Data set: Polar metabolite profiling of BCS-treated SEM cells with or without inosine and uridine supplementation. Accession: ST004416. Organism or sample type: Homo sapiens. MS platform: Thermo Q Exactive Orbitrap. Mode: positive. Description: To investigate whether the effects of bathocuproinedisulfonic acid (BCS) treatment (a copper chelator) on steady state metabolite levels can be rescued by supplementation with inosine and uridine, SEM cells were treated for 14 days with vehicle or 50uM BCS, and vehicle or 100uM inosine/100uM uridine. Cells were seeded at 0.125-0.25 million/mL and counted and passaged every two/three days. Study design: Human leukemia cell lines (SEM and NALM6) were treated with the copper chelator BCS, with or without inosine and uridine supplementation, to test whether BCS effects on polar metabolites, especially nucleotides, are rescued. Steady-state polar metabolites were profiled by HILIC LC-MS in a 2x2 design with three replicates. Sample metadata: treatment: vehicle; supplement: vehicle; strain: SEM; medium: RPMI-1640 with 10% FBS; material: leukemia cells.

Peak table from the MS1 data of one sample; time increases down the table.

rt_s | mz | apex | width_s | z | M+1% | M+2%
581 | 169.086 | 6.7e4 | 26 | - | - | -
583 | 319.063 | 7.6e5 | 48 | 1 | 13 | -
583 | 444.379 | 4.0e5 | 326 | - | - | -
583 | 431.079 | 2.0e5 | 36 | - | - | -
583 | 146.165 | 1.3e5 | 27 | - | - | -
584 | 214.032 | 5.2e5 | 24 | - | - | -
584 | 304.161 | 1.3e5 | 19 | - | - | -
584 | 361.037 | 1.2e5 | 17 | - | - | -
584 | 233.046 | 1.2e5 | 22 | - | - | -
584 | 390.064 | 9.2e4 | 38 | - | - | -
584 | 371.315 | 8.7e4 | 102 | - | - | -
584 | 285.058 | 7.2e4 | 16 | - | - | -
584 | 321.079 | 6.8e4 | 10 | - | - | -
584 | 393.290 | 6.6e4 | 12 | - | - | -
585 | 263.049 | 1.4e5 | 28 | - | - | -
585 | 868.136 | 1.1e5 | 17 | - | - | -
585 | 256.175 | 1.0e5 | 138 | - | - | -
585 | 356.082 | 1.0e5 | 13 | - | - | -
585 | 368.315 | 5.7e4 | 7 | - | - | -
586 | 275.087 | 7.5e5 | 5 | - | - | -
586 | 164.103 | 7.2e5 | 5 | - | - | -
586 | 319.077 | 6.1e5 | 5 | - | - | -
586 | 239.066 | 5.6e5 | 7 | - | - | -
586 | 365.082 | 4.9e5 | 5 | - | - | -
586 | 249.108 | 3.5e5 | 6 | - | - | -
586 | 262.139 | 1.3e5 | 17 | - | - | -
586 | 390.103 | 9.9e4 | 27 | - | - | -
586 | 237.196 | 9.2e4 | 26 | - | - | -
586 | 196.060 | 8.3e4 | 16 | - | - | -
586 | 398.109 | 6.3e4 | 9 | - | - | -
587 | 391.101 | 1.2e5 | 8 | - | - | -
587 | 72.081 | 8.0e4 | 21 | - | - | -
587 | 813.682 | 7.4e4 | 13 | - | - | -
587 | 267.083 | 7.0e4 | 19 | - | - | -
587 | 150.998 | 7.0e4 | 13 | - | - | -
587 | 172.116 | 6.8e4 | 13 | - | - | -
587 | 384.295 | 6.7e4 | 16 | - | - | -
587 | 159.157 | 6.7e4 | 19 | - | - | -
587 | 340.348 | 6.2e4 | 13 | - | - | -
588 | 244.079 | 5.7e5 | 12 | - | - | -
588 | 223.075 | 5.7e5 | 21 | - | - | -
588 | 234.077 | 3.8e5 | 27 | - | - | -
588 | 245.027 | 1.7e5 | 17 | - | - | -
588 | 369.053 | 1.6e5 | 15 | - | - | -
588 | 333.021 | 1.4e5 | 13 | - | - | -
588 | 421.075 | 1.3e5 | 13 | - | - | -
588 | 387.070 | 1.3e5 | 13 | - | - | -
588 | 442.037 | 1.0e5 | 45 | - | - | -
588 | 222.112 | 9.0e4 | 19 | - | - | -
588 | 416.120 | 8.9e4 | 10 | - | - | -
588 | 163.112 | 8.7e4 | 46 | - | - | -
588 | 207.061 | 7.4e4 | 10 | - | - | -
588 | 250.051 | 6.9e4 | 13 | - | - | -
590 | 230.027 | 3.5e5 | 27 | - | - | -
590 | 247.043 | 1.3e5 | 16 | - | - | -
590 | 307.026 | 1.1e5 | 12 | - | - | -
590 | 237.164 | 8.4e4 | 33 | - | - | -
590 | 403.064 | 8.2e4 | 15 | - | - | -
590 | 335.037 | 8.2e4 | 29 | - | - | -
590 | 383.117 | 8.1e4 | 12 | - | - | -
590 | 482.114 | 7.4e4 | 13 | - | - | -
590 | 438.221 | 7.3e4 | 12 | - | - | -
590 | 458.307 | 6.8e4 | 15 | - | - | -
590 | 429.063 | 6.3e4 | 10 | - | - | -
591 | 299.037 | 3.6e5 | 13 | - | - | -
591 | 277.055 | 2.9e5 | 26 | - | - | -
591 | 327.032 | 1.8e5 | 16 | - | - | -
591 | 389.130 | 1.3e5 | 15 | - | - | -
591 | 315.011 | 9.1e4 | 7 | - | - | -
591 | 192.987 | 7.0e4 | 9 | - | - | -
591 | 100.039 | 5.9e4 | 10 | - | - | -
592 | 263.054 | 1.6e5 | 30 | - | - | -
592 | 415.084 | 1.6e5 | 15 | - | - | -
592 | 264.047 | 1.5e5 | 30 | - | - | -
592 | 128.143 | 9.9e4 | 143 | - | - | -
592 | 774.598 | 7.3e4 | 19 | - | - | -
592 | 337.329 | 7.2e4 | 12 | - | - | -
593 | 289.053 | 8.1e5 | 22 | - | - | -
593 | 345.042 | 5.1e5 | 15 | 1 | 13 | -
593 | 403.084 | 2.2e5 | 79 | - | - | -
593 | 205.082 | 1.9e5 | 14 | - | - | -
593 | 428.384 | 1.3e5 | 240 | - | - | -
593 | 276.155 | 1.1e5 | 13 | - | - | -
593 | 313.029 | 8.3e4 | 13 | - | - | -
593 | 460.077 | 6.9e4 | 16 | - | - | -
593 | 176.055 | 6.0e4 | 7 | - | - | -
594 | 318.081 | 1.3e5 | 20 | - | - | -
594 | 463.070 | 9.5e4 | 16 | - | - | -
594 | 198.097 | 8.7e4 | 17 | - | - | -
594 | 290.240 | 6.8e4 | 29 | - | - | -
595 | 296.097 | 8.4e5 | 5 | - | - | -
595 | 275.087 | 6.2e5 | 5 | - | - | -
595 | 363.032 | 2.9e5 | 20 | - | - | -
595 | 386.092 | 2.4e5 | 19 | - | - | -
595 | 281.026 | 1.8e5 | 13 | - | - | -
595 | 218.066 | 1.0e5 | 30 | - | - | -
595 | 415.028 | 7.7e4 | 6 | - | - | -
595 | 234.061 | 7.3e4 | 7 | - | - | -
595 | 322.295 | 7.3e4 | 17 | - | - | -
598 | 482.996 | 2.1e5 | 14 | - | - | -
